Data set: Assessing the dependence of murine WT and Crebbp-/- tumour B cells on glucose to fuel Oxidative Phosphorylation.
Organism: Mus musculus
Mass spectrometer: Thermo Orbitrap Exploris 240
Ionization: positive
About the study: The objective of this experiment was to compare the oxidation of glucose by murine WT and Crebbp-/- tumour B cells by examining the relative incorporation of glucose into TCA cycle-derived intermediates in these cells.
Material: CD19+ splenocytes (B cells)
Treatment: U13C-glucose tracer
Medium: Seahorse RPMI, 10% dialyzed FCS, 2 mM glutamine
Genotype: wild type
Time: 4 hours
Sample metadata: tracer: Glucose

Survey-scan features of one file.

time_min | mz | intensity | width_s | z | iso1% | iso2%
19.29 | 447.346 | 1.3e5 | 14 | - | - | -
19.29 | 198.128 | 1.2e5 | 13 | - | - | -
19.29 | 297.279 | 1.0e5 | 9 | - | - | -
19.29 | 290.269 | 9.7e4 | 17 | - | - | -
19.29 | 329.154 | 8.9e4 | 11 | - | - | -
19.29 | 340.357 | 8.6e4 | 17 | - | - | -
19.29 | 249.127 | 8.4e4 | 16 | - | - | -
19.29 | 269.190 | 7.8e4 | 13 | - | - | -
19.29 | 663.454 | 7.7e4 | 19 | 1 | 47 | -
19.29 | 554.176 | 7.7e4 | 9 | - | - | -
19.29 | 428.205 | 7.6e4 | 16 | - | - | -
19.29 | 237.185 | 7.5e4 | 22 | - | - | -
19.29 | 280.170 | 7.5e4 | 15 | - | - | -
19.29 | 225.185 | 7.2e4 | 19 | - | - | -
19.29 | 490.426 | 6.1e4 | 15 | - | - | -
19.29 | 230.175 | 6.0e4 | 19 | - | - | -
19.29 | 584.473 | 5.7e4 | 19 | - | - | -
19.29 | 228.203 | 5.6e4 | 19 | - | - | -
19.29 | 258.243 | 5.5e4 | 18 | - | - | -
19.29 | 279.093 | 5.2e4 | 21 | - | - | -
19.29 | 399.108 | 5.1e4 | 21 | - | - | -
19.29 | 421.234 | 5.1e4 | 22 | - | - | -
19.29 | 155.107 | 5.1e4 | 21 | - | - | -
19.29 | 467.147 | 4.6e4 | 18 | - | - | -
19.29 | 196.170 | 4.5e4 | 19 | - | - | -
19.29 | 314.305 | 4.4e4 | 20 | - | - | -
19.29 | 373.351 | 4.1e4 | 9 | - | - | -
19.31 | 267.175 | 1.5e5 | 14 | 1 | 24 | -
19.31 | 210.185 | 1.4e5 | 13 | - | - | -
19.31 | 681.484 | 9.6e4 | 12 | - | - | -
19.31 | 283.170 | 8.3e4 | 15 | - | - | -
19.31 | 354.206 | 6.2e4 | 19 | - | - | -
19.31 | 647.459 | 5.3e4 | 12 | - | - | -
19.31 | 173.117 | 4.7e4 | 4 | - | - | -
19.31 | 244.133 | 4.6e4 | 9 | - | - | -
19.31 | 290.284 | 4.4e4 | 8 | - | - | -
19.31 | 318.316 | 4.1e4 | 19 | - | - | -
19.32 | 212.033 | 1.1e5 | 34 | - | - | -
19.35 | 212.143 | 1.8e5 | 13 | - | - | -
19.35 | 180.102 | 9.5e4 | 17 | - | - | -
19.35 | 311.056 | 7.1e4 | 10 | - | - | -
19.37 | 833.242 | 9.7e4 | 18 | - | - | -
19.37 | 834.240 | 9.0e4 | 17 | 1 | 59 | -
19.37 | 162.128 | 4.6e4 | 9 | - | - | -
19.37 | 237.196 | 4.0e4 | 14 | - | - | -
19.38 | 85.076 | 6.9e5 | 4 | - | - | -
19.38 | 103.087 | 5.5e5 | 4 | - | - | -
19.38 | 98.071 | 4.6e5 | 4 | - | - | -
19.38 | 126.103 | 9.0e4 | 5 | - | - | -
19.38 | 181.170 | 4.2e4 | 8 | - | - | -
19.40 | 212.090 | 8.5e4 | 13 | - | - | -
19.42 | 832.241 | 1.3e5 | 18 | - | - | -
19.43 | 232.112 | 4.5e5 | 11 | 1 | 19 | -
19.43 | 400.888 | 7.8e4 | 33 | - | - | -
19.45 | 274.274 | 1.4e5 | 11 | 1 | 18 | -
19.45 | 515.987 | 4.5e4 | 35 | - | - | -
19.48 | 85.076 | 5.7e5 | 4 | - | - | -
19.48 | 103.087 | 4.0e5 | 4 | - | - | -
19.50 | 322.910 | 5.1e4 | 42 | - | - | -
19.51 | 246.243 | 5.1e4 | 14 | - | - | -
19.58 | 147.092 | 7.1e5 | 29 | - | - | -
19.58 | 103.087 | 4.3e5 | 6 | - | - | -
19.58 | 98.071 | 3.8e5 | 7 | - | - | -
19.58 | 329.280 | 9.8e4 | 48 | - | - | -
19.63 | 119.082 | 2.1e5 | 9 | - | - | -
19.63 | 369.348 | 8.9e4 | 19 | 1 | 27 | -
19.63 | 122.071 | 8.0e4 | 11 | - | - | -
19.63 | 175.133 | 4.4e4 | 12 | - | - | -
19.63 | 76.039 | 4.3e4 | 9 | - | - | -
19.63 | 137.082 | 4.1e4 | 6 | - | - | -
19.67 | 125.082 | 7.1e4 | 9 | - | - | -
19.69 | 85.076 | 6.9e5 | 4 | - | - | -
19.69 | 103.087 | 3.5e5 | 4 | - | - | -
19.69 | 124.087 | 1.1e5 | 11 | - | - | -
19.75 | 258.097 | 5.2e4 | 109 | - | - | -
19.82 | 98.071 | 5.9e5 | 6 | - | - | -
19.82 | 119.082 | 4.5e5 | 6 | - | - | -
19.82 | 101.071 | 2.5e5 | 6 | - | - | -
19.82 | 124.087 | 2.0e5 | 6 | - | - | -
19.82 | 125.082 | 1.6e5 | 5 | - | - | -
19.82 | 110.071 | 1.5e5 | 5 | - | - | -
19.82 | 122.071 | 1.4e5 | 9 | - | - | -
19.82 | 126.103 | 1.1e5 | 5 | - | - | -
19.82 | 97.076 | 8.8e4 | 5 | - | - | -
19.82 | 76.039 | 7.9e4 | 5 | - | - | -
19.82 | 144.077 | 5.7e4 | 8 | - | - | -
19.85 | 195.123 | 6.1e4 | 10 | - | - | -
19.90 | 195.123 | 6.5e4 | 4 | - | - | -
19.91 | 85.076 | 6.2e5 | 4 | - | - | -
19.91 | 103.087 | 3.0e5 | 4 | - | - | -
19.91 | 100.077 | 1.2e5 | 6 | - | - | -
19.96 | 100.078 | 4.0e4 | 11 | - | - | -
20.01 | 101.071 | 2.0e5 | 5 | - | - | -
20.01 | 122.071 | 1.1e5 | 5 | - | - | -
20.01 | 276.108 | 4.2e4 | 87 | - | - | -
20.02 | 103.087 | 6.7e5 | 5 | - | - | -
20.02 | 98.071 | 6.2e5 | 5 | - | - | -
20.02 | 119.082 | 3.3e5 | 7 | - | - | -
20.02 | 124.087 | 2.9e5 | 5 | - | - | -
20.02 | 110.071 | 1.1e5 | 6 | - | - | -
20.02 | 125.082 | 1.0e5 | 7 | - | - | -
20.02 | 172.072 | 9.8e4 | 4 | - | - | -
20.02 | 86.084 | 7.8e4 | 8 | - | - | -
20.02 | 144.077 | 6.4e4 | 7 | - | - | -
20.02 | 115.087 | 5.9e4 | 8 | - | - | -
20.02 | 76.039 | 5.8e4 | 9 | - | - | -
20.02 | 84.056 | 4.2e4 | 6 | - | - | -
20.02 | 137.082 | 4.2e4 | 9 | - | - | -
20.10 | 242.284 | 7.0e4 | 54 | - | - | -
20.15 | 195.123 | 9.2e4 | 23 | - | - | -
20.18 | 214.253 | 6.5e4 | 76 | - | - | -
20.28 | 85.076 | 6.9e5 | 5 | 1 | 11 | -
20.31 | 98.071 | 7.3e5 | 7 | - | - | -
20.31 | 119.082 | 5.7e5 | 4 | - | - | -
20.31 | 101.071 | 3.2e5 | 5 | - | - | -
20.31 | 124.087 | 2.9e5 | 8 | - | - | -
20.31 | 122.071 | 2.3e5 | 4 | - | - | -
20.31 | 110.071 | 2.0e5 | 5 | - | - | -
20.31 | 125.082 | 1.5e5 | 6 | - | - | -
20.31 | 128.082 | 1.2e5 | 7 | - | - | -
20.31 | 76.039 | 1.0e5 | 4 | - | - | -
20.31 | 87.055 | 1.0e5 | 5 | - | - | -
20.31 | 172.072 | 1.0e5 | 8 | - | - | -
20.31 | 86.084 | 9.6e4 | 4 | - | - | -
20.31 | 144.077 | 9.5e4 | 7 | - | - | -
20.31 | 140.082 | 8.8e4 | 10 | - | - | -
20.31 | 84.056 | 8.5e4 | 4 | - | - | -
20.31 | 126.103 | 7.3e4 | 7 | - | - | -
20.31 | 137.082 | 6.4e4 | 9 | - | - | -
20.39 | 146.084 | 4.4e4 | 11 | - | - | -
20.44 | 212.090 | 7.5e4 | 10 | - | - | -
20.44 | 100.074 | 6.5e4 | 70 | - | - | -
20.50 | 195.123 | 8.7e4 | 38 | - | - | -
20.53 | 124.087 | 2.5e5 | 5 | - | - | -
20.61 | 100.078 | 5.3e4 | 8 | - | - | -
20.63 | 146.084 | 4.2e4 | 14 | - | - | -
20.67 | 172.072 | 1.4e5 | 9 | - | - | -
20.72 | 98.071 | 4.8e5 | 9 | - | - | -
20.74 | 161.110 | 7.4e4 | 6 | - | - | -
20.77 | 215.094 | 4.4e4 | 44 | - | - | -
20.80 | 151.123 | 2.1e5 | 99 | - | - | -
20.82 | 98.071 | 6.2e5 | 4 | - | - | -
20.82 | 124.087 | 3.5e5 | 4 | - | - | -
20.82 | 101.071 | 2.9e5 | 4 | - | - | -
20.82 | 122.071 | 1.7e5 | 6 | - | - | -
20.82 | 110.071 | 1.7e5 | 4 | - | - | -
20.82 | 125.082 | 1.5e5 | 17 | - | - | -
20.82 | 126.103 | 1.2e5 | 15 | - | - | -
20.82 | 97.076 | 1.1e5 | 4 | - | - | -
20.82 | 115.087 | 9.4e4 | 15 | - | - | -
20.82 | 111.092 | 4.8e4 | 10 | - | - | -
20.82 | 101.035 | 4.6e4 | 36 | - | - | -
20.86 | 194.085 | 5.2e5 | 82 | - | - | -
20.93 | 98.071 | 7.8e5 | 4 | - | - | -
20.93 | 124.087 | 3.3e5 | 4 | - | - | -
20.96 | 220.178 | 4.6e4 | 27 | - | - | -
20.98 | 195.123 | 8.6e4 | 4 | - | - | -
20.99 | 215.094 | 4.4e4 | 22 | - | - | -
21.02 | 219.174 | 2.4e5 | 29 | - | - | -
21.07 | 101.071 | 3.7e5 | 6 | - | - | -
21.07 | 110.071 | 2.1e5 | 4 | - | - | -
21.07 | 122.071 | 1.9e5 | 4 | - | - | -
21.07 | 140.082 | 9.7e4 | 15 | - | - | -
21.07 | 76.039 | 9.3e4 | 9 | - | - | -
21.07 | 212.089 | 8.2e4 | 31 | - | - | -
21.07 | 137.082 | 7.7e4 | 7 | - | - | -
21.07 | 84.056 | 7.3e4 | 10 | - | - | -
21.07 | 142.098 | 5.1e4 | 11 | - | - | -
21.07 | 111.092 | 4.3e4 | 24 | - | - | -
21.10 | 195.123 | 9.2e4 | 18 | - | - | -
21.12 | 124.087 | 6.4e5 | 4 | - | - | -
21.12 | 87.055 | 1.0e5 | 7 | - | - | -
21.18 | 298.347 | 1.0e5 | 27 | 1 | 27 | -
21.21 | 146.084 | 4.0e4 | 10 | - | - | -
21.26 | 194.085 | 5.9e5 | 28 | - | - | -
21.26 | 215.094 | 4.7e4 | 8 | - | - | -
21.27 | 98.071 | 5.9e5 | 3 | - | - | -
21.27 | 101.071 | 2.6e5 | 3 | - | - | -
21.27 | 124.087 | 2.4e5 | 3 | - | - | -
21.27 | 110.071 | 1.6e5 | 9 | - | - | -
21.27 | 97.076 | 1.0e5 | 8 | - | - | -
21.27 | 125.082 | 9.1e4 | 7 | - | - | -
21.27 | 86.084 | 7.3e4 | 7 | - | - | -
21.29 | 212.089 | 9.5e4 | 37 | - | - | -
21.39 | 103.087 | 4.3e5 | 4 | - | - | -
21.39 | 98.071 | 3.4e5 | 4 | - | - | -
21.39 | 124.087 | 1.9e5 | 4 | - | - | -
21.40 | 195.123 | 9.6e4 | 10 | - | - | -
21.40 | 215.094 | 5.8e4 | 14 | - | - | -
21.40 | 146.084 | 4.9e4 | 6 | - | - | -
21.48 | 85.076 | 4.1e5 | 4 | - | - | -
21.48 | 98.071 | 3.0e5 | 4 | - | - | -
21.48 | 103.087 | 2.3e5 | 4 | - | - | -
21.48 | 124.087 | 1.5e5 | 4 | - | - | -
21.50 | 104.107 | 4.2e4 | 20 | - | - | -
21.51 | 195.123 | 8.0e4 | 6 | - | - | -
21.54 | 212.088 | 9.8e4 | 19 | - | - | -
21.57 | 85.076 | 7.5e5 | 4 | - | - | -
21.57 | 103.087 | 3.4e5 | 4 | - | - | -
21.57 | 124.087 | 1.5e5 | 4 | - | - | -
21.64 | 103.087 | 5.8e5 | 6 | - | - | -
21.64 | 98.071 | 2.7e5 | 7 | - | - | -
21.64 | 101.071 | 1.8e5 | 7 | - | - | -
21.64 | 172.072 | 1.3e5 | 5 | - | - | -
21.67 | 110.071 | 1.0e5 | 5 | - | - | -
21.67 | 122.071 | 9.8e4 | 7 | - | - | -
21.69 | 195.123 | 9.4e4 | 12 | - | - | -
21.72 | 194.085 | 6.4e5 | 27 | - | - | -
21.72 | 215.094 | 5.0e4 | 13 | - | - | -
21.73 | 161.110 | 6.9e4 | 8 | - | - | -
21.75 | 85.076 | 5.3e5 | 4 | - | - | -
21.75 | 103.087 | 2.6e5 | 4 | - | - | -
21.89 | 164.143 | 6.3e5 | 66 | - | - | -
21.89 | 103.087 | 4.8e5 | 4 | - | - | -
21.89 | 124.087 | 1.7e5 | 4 | - | - | -
21.89 | 110.071 | 7.6e4 | 7 | - | - | -
21.91 | 195.123 | 8.3e4 | 10 | - | - | -
21.94 | 100.078 | 4.3e4 | 9 | - | - | -
21.99 | 98.071 | 7.2e5 | 4 | - | - | -
21.99 | 103.087 | 4.7e5 | 4 | - | - | -
21.99 | 124.087 | 2.8e5 | 4 | - | - | -
21.99 | 122.071 | 7.2e4 | 9 | - | - | -
22.08 | 194.085 | 6.5e5 | 24 | - | - | -
22.10 | 85.076 | 7.0e5 | 4 | - | - | -
22.10 | 103.087 | 4.4e5 | 4 | - | - | -
22.13 | 195.123 | 8.4e4 | 12 | - | - | -
22.16 | 97.076 | 4.7e4 | 15 | - | - | -
22.21 | 103.087 | 6.6e5 | 6 | - | - | -
22.21 | 98.071 | 3.6e5 | 6 | - | - | -
22.21 | 124.087 | 1.8e5 | 4 | - | - | -
22.21 | 172.072 | 6.9e4 | 33 | - | - | -
22.23 | 212.089 | 1.1e5 | 45 | - | - | -
22.26 | 195.123 | 8.2e4 | 9 | - | - | -
22.27 | 103.087 | 6.7e5 | 4 | - | - | -
22.27 | 98.071 | 6.5e5 | 4 | - | - | -
22.27 | 124.087 | 2.5e5 | 4 | - | - | -
22.27 | 126.103 | 8.4e4 | 4 | - | - | -
22.27 | 100.078 | 4.3e4 | 6 | - | - | -
22.30 | 194.085 | 6.4e5 | 4 | - | - | -
22.32 | 122.097 | 6.0e5 | 172 | - | - | -
22.34 | 103.087 | 7.1e5 | 4 | - | - | -
22.34 | 98.071 | 4.9e5 | 4 | - | - | -
22.34 | 124.087 | 1.7e5 | 4 | - | - | -
22.38 | 100.077 | 1.4e5 | 6 | - | - | -
22.43 | 212.088 | 1.2e5 | 21 | - | - | -
22.45 | 124.087 | 3.2e5 | 5 | - | - | -
22.45 | 101.071 | 2.5e5 | 7 | - | - | -
22.45 | 122.071 | 1.6e5 | 12 | - | - | -
22.45 | 110.071 | 1.6e5 | 9 | - | - | -
22.45 | 125.082 | 1.3e5 | 9 | - | - | -
22.45 | 140.082 | 8.4e4 | 24 | - | - | -
22.45 | 97.076 | 7.5e4 | 8 | - | - | -
22.45 | 115.087 | 7.5e4 | 8 | - | - | -
22.46 | 174.185 | 4.8e4 | 24 | - | - | -
22.48 | 195.123 | 9.9e4 | 11 | - | - | -
22.59 | 215.094 | 5.9e4 | 44 | - | - | -
22.64 | 100.078 | 4.3e4 | 23 | - | - | -
22.65 | 194.085 | 7.1e5 | 22 | - | - | -
22.67 | 103.087 | 7.3e5 | 5 | - | - | -
22.67 | 98.071 | 6.6e5 | 4 | - | - | -
22.67 | 124.087 | 2.8e5 | 4 | - | - | -
22.67 | 101.071 | 1.9e5 | 6 | - | - | -
22.67 | 122.071 | 1.1e5 | 7 | - | - | -
22.67 | 110.071 | 1.0e5 | 7 | - | - | -
22.68 | 195.123 | 8.3e4 | 17 | - | - | -
22.78 | 194.085 | 7.3e5 | 7 | - | - | -
22.83 | 195.123 | 7.9e4 | 7 | - | - | -
22.84 | 103.087 | 6.1e5 | 4 | - | - | -
22.84 | 98.071 | 5.0e5 | 4 | - | - | -
22.84 | 124.087 | 2.1e5 | 4 | - | - | -
22.84 | 101.071 | 1.6e5 | 4 | - | - | -
22.86 | 194.085 | 6.9e5 | 4 | - | - | -
22.94 | 194.085 | 7.0e5 | 7 | - | - | -
